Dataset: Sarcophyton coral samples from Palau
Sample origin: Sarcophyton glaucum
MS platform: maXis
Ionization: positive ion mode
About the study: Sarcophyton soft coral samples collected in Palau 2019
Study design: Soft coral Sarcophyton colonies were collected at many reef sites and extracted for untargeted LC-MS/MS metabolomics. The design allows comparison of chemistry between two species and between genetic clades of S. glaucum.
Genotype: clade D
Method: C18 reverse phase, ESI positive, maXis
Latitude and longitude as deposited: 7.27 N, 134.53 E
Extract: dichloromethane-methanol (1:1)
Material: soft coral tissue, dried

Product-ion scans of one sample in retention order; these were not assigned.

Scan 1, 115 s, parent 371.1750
strong (>30%): 371.174
medium (5-30%): 145.075 157.077 226.082 327.144 341.162 369.159
weak (<5%): 119.056 123.053 135.015 143.059 151.051 159.091 163.089 173.075 175.089 249.064 297.133 327.178 353.161 355.178 369.124

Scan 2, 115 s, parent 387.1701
strong (>30%): 387.171
medium (5-30%): 119.057 161.073 177.067 203.049 207.079 275.111 299.111 299.147 327.147 329.127 341.160 343.139 343.176 355.141 355.176 357.152 369.155 369.193 370.198 371.171 385.156

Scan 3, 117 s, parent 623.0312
strong (>30%): 540.004 623.032
medium (5-30%): 331.944 351.949 393.965 413.970 415.968 455.983 475.990 477.985 541.006 558.015
weak (<5%): 289.931 457.978

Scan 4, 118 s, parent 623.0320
strong (>30%): 540.004 623.031
medium (5-30%): 289.931 331.944 351.951 393.964 413.971 415.967 455.983 457.977 475.990 477.986 541.006 558.014
weak (<5%): 125.965 478.983

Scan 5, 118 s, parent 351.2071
strong (>30%): 95.016 105.039 107.056 109.035 119.057 121.037 133.075 135.054 143.060 145.076 147.092 149.070 153.066 157.077 159.093 161.073 163.087 171.094 173.073 175.090 183.095 185.111

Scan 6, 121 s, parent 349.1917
strong (>30%): 91.022 93.038 105.039 107.054 109.034 119.056 121.073 131.058 133.075 135.053 143.059 145.076 147.056 149.072 157.077 159.092 161.073 173.073 175.089 177.069 183.096 187.091

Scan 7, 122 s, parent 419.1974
strong (>30%): 317.127 357.196 417.182 419.200
medium (5-30%): 133.075 160.074 175.052 175.092 235.078 245.066 271.078 345.158 357.160 359.209 361.155 369.158 373.157 374.217 385.154 387.168 389.184 401.190

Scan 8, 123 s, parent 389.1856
strong (>30%): 387.169 389.186
medium (5-30%): 145.075 313.130 325.132 331.140 343.141 355.182 357.159 359.179 371.177 373.190 387.204
weak (<5%): 119.058 121.071 143.061 163.048 187.053 189.068 275.111 329.126 343.176

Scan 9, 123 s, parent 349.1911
strong (>30%): 105.039 107.055 119.057 121.036 121.072 131.058 133.074 135.055 143.059 145.076 147.056 149.071 151.051 155.062 157.078 159.093 161.072 169.077 171.094 175.090 177.070 183.096

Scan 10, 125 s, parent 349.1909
strong (>30%): 105.040 107.056 109.035 119.057 121.037 131.059 133.075 135.053 145.076 147.056 147.091 149.071 157.077 159.058 161.072 165.068 169.078 171.093 173.074 175.051 175.089 185.113

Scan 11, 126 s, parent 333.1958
strong (>30%): 91.021 93.037 105.039 107.055 119.057 121.037 121.073 131.059 133.074 135.054 143.060 145.076 149.071 157.078 159.093 161.073 169.078 171.094 175.090 177.070 183.096 209.114

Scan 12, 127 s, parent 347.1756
strong (>30%): 93.038 105.039 107.055 109.035 119.057 121.037 131.059 133.075 135.054 143.059 145.076 147.054 149.072 157.077 159.057 159.094 161.072 163.051 165.070 175.054 177.068 187.091

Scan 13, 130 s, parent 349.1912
strong (>30%): 91.021 95.053 105.040 107.055 119.057 121.037 121.073 123.052 131.059 133.075 135.054 145.076 147.056 147.090 149.072 157.077 159.092 161.072 173.074 175.090 177.070 185.076

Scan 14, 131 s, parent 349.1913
strong (>30%): 93.038 105.039 107.056 119.056 121.072 131.058 133.074 135.053 143.060 145.076 147.055 147.093 149.071 157.077 159.093 161.072 163.052 169.079 171.096 173.073 175.092 177.070

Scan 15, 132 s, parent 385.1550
strong (>30%): 339.143 341.126 353.162 355.145 369.160 370.167 385.155
medium (5-30%): 91.022 119.057 131.059 143.058 145.074 147.056 149.071 151.088 157.075 175.094 191.086 203.048 243.084 287.112 341.161

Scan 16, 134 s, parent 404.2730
strong (>30%): 93.037 105.039 107.055 119.057 131.060 133.077 135.091 153.032 159.092 161.073 215.048 273.096 287.115 299.113 357.158 359.169 359.210 371.174 373.191 375.207 387.172 404.274

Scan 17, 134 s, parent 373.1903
strong (>30%): 371.175 373.190
medium (5-30%): 135.055 145.076 147.058 287.111 301.129 315.143 327.146 329.163 341.160 355.177 356.249 357.195
weak (<5%): 91.021 109.034 149.071 157.077 169.077 303.146 315.183 331.214

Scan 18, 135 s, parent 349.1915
strong (>30%): 91.022 95.053 105.039 107.056 109.034 119.057 121.036 121.072 123.052 131.059 133.075 135.054 143.061 145.075 149.071 157.078 159.094 161.072 173.074 175.090 177.069 183.095

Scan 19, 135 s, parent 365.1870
strong (>30%): 91.021 93.037 105.039 107.056 119.058 121.073 123.053 131.059 133.038 133.074 135.053 143.059 145.076 147.055 149.072 151.051 157.076 159.093 161.072 171.095 173.073 189.073

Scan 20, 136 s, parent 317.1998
strong (>30%): 91.021 93.038 105.039 107.055 119.057 121.073 131.058 133.074 135.054 143.060 145.076 147.055 147.092 149.071 157.078 159.057 159.094 161.073 163.088 171.094 173.110 183.096

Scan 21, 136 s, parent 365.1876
strong (>30%): 95.053 105.039 107.055 109.034 117.041 119.057 121.037 121.073 123.053 131.058 133.074 135.054 143.060 145.076 147.055 149.071 151.051 157.076 159.092 161.073 165.068 173.074

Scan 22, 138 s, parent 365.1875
strong (>30%): 91.022 93.038 105.039 107.055 109.034 117.041 119.057 121.073 123.052 131.058 133.074 135.054 143.061 145.076 147.055 149.071 157.078 159.093 161.072 165.068 169.079 175.090

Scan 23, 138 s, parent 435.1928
strong (>30%): 321.120
medium (5-30%): 163.050 249.057 250.060 275.149 289.094 301.163 305.130 322.121 333.158 359.177 361.159 373.189 375.210 389.185 401.152 401.188 402.192 419.200 433.180 433.214 435.194

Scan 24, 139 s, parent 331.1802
strong (>30%): 105.039 109.034 119.057 121.037 131.059 133.074 135.054 142.052 143.060 145.076 147.055 149.072 157.078 159.058 159.093 161.072 169.079 171.094 175.089 181.080 183.096 197.113

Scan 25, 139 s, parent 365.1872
strong (>30%): 91.021 93.038 105.039 107.055 109.035 119.057 121.073 123.053 131.058 133.074 135.054 143.060 145.075 147.055 149.071 157.075 159.059 159.093 161.073 163.053 173.074 175.089

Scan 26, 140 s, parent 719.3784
strong (>30%): 357.195 371.175 373.190 387.172 389.186
medium (5-30%): 353.162 354.171 355.179 356.183 357.157 359.208 369.157 370.165 372.178 374.194 375.205 385.157 385.190 386.194 388.174 390.189 391.199

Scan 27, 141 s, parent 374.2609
strong (>30%): 374.260
medium (5-30%): 81.035 95.052 105.039 107.055 119.057 121.072 131.059 133.074 143.060 145.077 147.092 149.036 157.077 159.093 161.072 173.111 177.069 189.071 191.087 356.252 372.177

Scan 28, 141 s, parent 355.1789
strong (>30%): 355.179
medium (5-30%): 107.055 109.035 133.075 145.074 353.163
weak (<5%): 95.017 95.054 105.038 111.049 119.056 135.054 147.092 149.071 155.063 157.078 177.102 183.098 185.110 197.112 211.130 339.182

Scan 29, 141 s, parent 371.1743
strong (>30%): 371.174
medium (5-30%): 95.052 105.039 107.054 119.057 121.073 131.058 133.075 145.077 147.092 149.070 157.078 159.093 161.072 173.035 173.109 177.070 189.073 257.100 354.171 356.251 369.162

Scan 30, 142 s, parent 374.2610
strong (>30%): 374.261
medium (5-30%): 93.037 95.054 105.039 107.055 119.057 121.072 131.059 133.075 135.055 143.060 145.076 157.076 159.093 161.073 165.067 169.079 173.073 175.089 177.069 191.086 372.179
